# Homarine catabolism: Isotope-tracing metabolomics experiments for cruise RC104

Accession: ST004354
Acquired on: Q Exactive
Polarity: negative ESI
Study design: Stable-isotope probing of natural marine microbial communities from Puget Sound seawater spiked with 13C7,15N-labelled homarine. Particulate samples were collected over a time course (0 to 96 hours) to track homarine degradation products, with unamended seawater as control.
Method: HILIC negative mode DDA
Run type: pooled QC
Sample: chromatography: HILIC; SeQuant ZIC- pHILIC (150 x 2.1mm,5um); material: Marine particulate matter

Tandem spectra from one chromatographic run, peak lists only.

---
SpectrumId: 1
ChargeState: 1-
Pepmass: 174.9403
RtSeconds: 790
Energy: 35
msms:
  148.9610: 100
  74.9926: 29
  134.9808: 24
  174.9404: 13
  90.9701: 9
  134.0352: 6
  76.9901: 6
  148.0507: 5
  133.0398: 4
  65.0133: 4
  85.0284: 3
  132.0558: 3
  156.9436: 3
  152.9823: 2
  133.0511: 2
  106.0402: 2
  149.9614: 2
  75.9934: 2
  113.0232: 2
  65.9973: 2
  66.0085: 1
  132.9832: 1
  80.0496: 1
  143.1473: 1
  53.9827: 1
  150.9658: 1
  74.9157: 1

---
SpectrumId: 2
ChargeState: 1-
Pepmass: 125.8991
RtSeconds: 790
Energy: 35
msms:
  125.8988: 100
  121.8659: 3
  69.0559: 3

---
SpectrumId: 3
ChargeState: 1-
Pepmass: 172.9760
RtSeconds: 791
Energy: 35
msms:
  132.9833: 100
  172.9761: 90
  90.9701: 49
  74.9926: 49
  154.9465: 31
  154.9585: 14
  132.0558: 9
  146.0352: 6
  111.0077: 5
  65.0133: 4
  91.0289: 4
  119.0240: 4
  133.9842: 3
  67.0289: 3
  105.0445: 2
  146.0715: 2
  149.9618: 2
  130.0400: 2
  131.0353: 2
  78.9577: 1
  69.0744: 1
  106.0399: 1
  146.1150: 1
  69.0768: 1
  120.0553: 1

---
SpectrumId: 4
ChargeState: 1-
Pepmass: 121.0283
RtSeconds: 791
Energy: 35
msms:
  94.9918: 100
  121.0284: 85
  93.0334: 49
  65.9974: 27
  65.0133: 15
  94.0287: 15
  94.0402: 10
  67.0502: 10
  72.0697: 9

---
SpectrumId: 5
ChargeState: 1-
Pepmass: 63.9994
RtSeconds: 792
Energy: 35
msms:
  63.9914: 100
  63.9995: 19
  63.9613: 3

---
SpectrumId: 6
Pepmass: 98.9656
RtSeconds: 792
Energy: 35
msms:
  60.9920: 100
  58.0290: 75
  51.9545: 74
  56.9617: 70
  95.9671: 70
  66.0056: 66

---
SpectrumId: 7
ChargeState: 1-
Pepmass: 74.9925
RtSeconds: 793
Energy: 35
msms:
  74.9926: 100
  59.9661: 1

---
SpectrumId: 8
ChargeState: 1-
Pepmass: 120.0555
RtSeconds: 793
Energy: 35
msms:
  120.0556: 100
  61.9872: 8
  79.0289: 4
  65.0133: 3
  93.0082: 2
  94.9920: 2
  93.0336: 1
  69.9448: 1
  101.0372: 1

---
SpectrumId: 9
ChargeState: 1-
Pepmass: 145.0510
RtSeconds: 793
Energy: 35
msms:
  118.0400: 100
  145.0510: 47
  101.0232: 19
  100.9247: 14
  101.0596: 11
  102.0549: 8
  77.0133: 8
  71.9674: 5
  139.9533: 4
  101.1304: 4

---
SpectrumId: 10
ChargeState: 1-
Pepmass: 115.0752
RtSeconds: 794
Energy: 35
msms:
  115.0754: 100
  74.9926: 32
  73.0396: 17
  71.0128: 12
  71.0491: 12
  97.9304: 10
  59.0127: 7
  69.0658: 5
  58.9353: 5
  55.9199: 4

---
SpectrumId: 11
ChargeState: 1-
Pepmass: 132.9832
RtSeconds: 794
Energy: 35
msms:
  132.9834: 100
  74.9926: 9
  93.0002: 7
  106.0402: 3
  91.0289: 3
  75.0076: 3
  65.0133: 2
  115.0027: 2
  89.0232: 2
  71.0126: 1
  74.9897: 1
  92.0324: 1
  115.0211: 1
  105.0445: 1
  126.1325: 1
  74.9345: 1
  60.0383: 1

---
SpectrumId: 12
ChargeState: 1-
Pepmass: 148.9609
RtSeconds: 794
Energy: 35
msms:
  148.9610: 100
  74.9926: 56
  75.9934: 1
  90.9702: 1
  90.9323: 1
  106.0398: 1

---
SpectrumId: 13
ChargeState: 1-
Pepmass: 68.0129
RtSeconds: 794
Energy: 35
msms:
  68.0130: 100
  50.0024: 38
  65.9973: 4
  63.8972: 1

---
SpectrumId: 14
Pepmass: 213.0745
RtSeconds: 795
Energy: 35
msms:
  213.0781: 100
  64.9691: 21
  149.1156: 11
  63.9613: 10
  147.0999: 7
  142.0042: 4
  141.0006: 4
  93.0527: 3
  136.0429: 3
  92.0494: 3
  157.0154: 2
  137.0463: 2
  148.1122: 2
  65.9684: 1
  156.0116: 1
  146.0966: 1
  66.9648: 1

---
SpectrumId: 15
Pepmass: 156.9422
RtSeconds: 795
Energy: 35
msms:
  90.9702: 100
  93.0527: 11
  74.9926: 6
  156.9424: 5
  130.0400: 5
  92.0494: 2
  133.9841: 2
  65.0133: 2
  115.0291: 1
  79.9801: 1

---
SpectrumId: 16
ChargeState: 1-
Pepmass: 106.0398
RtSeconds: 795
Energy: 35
msms:
  106.0399: 100
  65.0133: 16
  64.0181: 12
  79.0290: 1
  59.9953: 1

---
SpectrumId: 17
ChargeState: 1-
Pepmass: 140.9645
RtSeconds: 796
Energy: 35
msms:
  74.9926: 100
  63.9613: 5
  75.9934: 2
  140.9645: 2

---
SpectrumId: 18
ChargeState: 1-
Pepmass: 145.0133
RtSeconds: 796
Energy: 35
msms:
  118.0400: 100
  101.0232: 25
  100.9247: 25
  101.0595: 15
  83.0489: 10
  65.0134: 8
  59.0102: 7
  52.9386: 6
  60.0168: 6
  145.0136: 6

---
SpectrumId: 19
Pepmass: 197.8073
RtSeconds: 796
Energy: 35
msms:
  171.0669: 100
  157.0513: 33
  144.0556: 32
  156.0558: 31
  61.9873: 29
  59.0329: 18
  120.9151: 18
  57.0181: 18
  100.9077: 17
  108.8900: 16
  120.9382: 16
  69.0822: 15
  63.0359: 15
  118.0716: 14

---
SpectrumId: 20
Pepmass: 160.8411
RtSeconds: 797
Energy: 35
msms:
  72.9919: 100
  80.9157: 98
  94.9631: 66
  134.0351: 36
  103.9191: 21
  76.9902: 16
  65.0133: 15
  119.0603: 10
  121.0272: 9
  65.9973: 8
  118.0400: 8
  91.0292: 6
  85.8897: 6
  143.0342: 6
  117.0182: 6
  132.9834: 6
  100.0589: 5
  107.0239: 5
  146.0598: 5
  69.0012: 5
  70.0473: 5
  101.0553: 5
  150.8742: 5
  90.0552: 5
  69.0423: 5

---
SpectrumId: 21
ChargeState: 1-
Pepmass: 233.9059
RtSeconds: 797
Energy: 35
msms:
  61.9872: 100
  74.9927: 76
  222.1420: 63
  193.9731: 60
  148.9612: 57
  220.9164: 53
  229.9212: 36
  207.9266: 36
  76.9901: 30
  233.9068: 29
  69.0529: 27
  187.9305: 26
  220.9326: 23
  72.0426: 22
  65.0976: 22
  198.8496: 20
  166.8004: 19
  55.8904: 19
  86.1153: 19
  69.0817: 19

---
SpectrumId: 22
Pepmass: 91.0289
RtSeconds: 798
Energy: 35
msms:
  91.0290: 100
  74.9896: 57
  50.0024: 28
  80.9315: 5

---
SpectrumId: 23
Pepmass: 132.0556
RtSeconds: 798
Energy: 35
msms:
  91.0290: 100
  132.0557: 88
  67.0290: 63
  105.0446: 32
  81.0446: 25
  65.0133: 14
  88.0391: 14
  74.9926: 11
  64.0181: 9
  115.0027: 8
  93.0001: 6
  75.0076: 6
  79.9563: 4
  90.0337: 4
  90.0169: 4
  50.0025: 3
  88.0364: 3
  58.0286: 3
  116.9660: 3
  63.8838: 3
  71.0127: 2

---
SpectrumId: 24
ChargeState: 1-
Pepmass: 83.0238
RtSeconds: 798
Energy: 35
msms:
  83.0239: 100
  72.9551: 1

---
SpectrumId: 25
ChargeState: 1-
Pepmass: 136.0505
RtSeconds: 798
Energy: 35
msms:
  136.0508: 100
  61.9872: 58
  106.0399: 49
  118.0400: 42
  96.0318: 42
  63.9613: 38
  109.0397: 30
  95.0240: 23
  129.1084: 17
  69.0798: 15

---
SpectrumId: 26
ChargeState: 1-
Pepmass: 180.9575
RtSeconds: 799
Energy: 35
msms:
  74.9926: 100
  140.9647: 46
  158.9754: 16
  93.0334: 4
  180.9574: 4
  75.9933: 2
  80.9156: 2
  61.9872: 1
  82.0396: 1
  137.0237: 1
  78.9578: 1
  108.0687: 1

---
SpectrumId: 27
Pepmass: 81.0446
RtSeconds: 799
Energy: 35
msms:
  81.0447: 100
  65.0134: 16
  78.9579: 10
  64.0181: 4
  63.9614: 1

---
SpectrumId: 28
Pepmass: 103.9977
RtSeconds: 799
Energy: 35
msms:
  60.0079: 100
  65.8091: 15
  66.2967: 15
  60.2140: 14
  72.2534: 14
  100.4455: 14
  66.8407: 14
  66.3339: 13
  80.7106: 13
  52.5828: 12
  59.4256: 12
  75.0374: 12
  59.2531: 12
  61.8659: 12
  54.5378: 11
  52.6268: 10

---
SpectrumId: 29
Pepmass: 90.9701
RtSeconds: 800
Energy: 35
msms:
  90.9702: 100
  74.9896: 9
  50.0025: 4
  75.8851: 1
  59.9662: 1
  57.0081: 1
  61.9328: 1

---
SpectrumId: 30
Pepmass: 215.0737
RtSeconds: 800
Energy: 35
msms:
  215.0737: 100
  148.9610: 44
  66.9649: 22
  149.1156: 12
  65.9570: 12
  174.9404: 10
  147.0999: 9
  192.9511: 7
  143.9998: 5
  144.0082: 5
  74.9926: 5
  142.9966: 4
  188.9539: 4
  93.0527: 4
  138.0384: 3
  159.0107: 3
  92.0493: 3
  132.9835: 2
  139.0419: 2
  158.0075: 1
  149.9617: 1
  172.0039: 1
  171.0194: 1
  189.0299: 1
  150.9654: 1
  143.0027: 1
  94.0366: 1
  90.9701: 1
  136.0228: 1
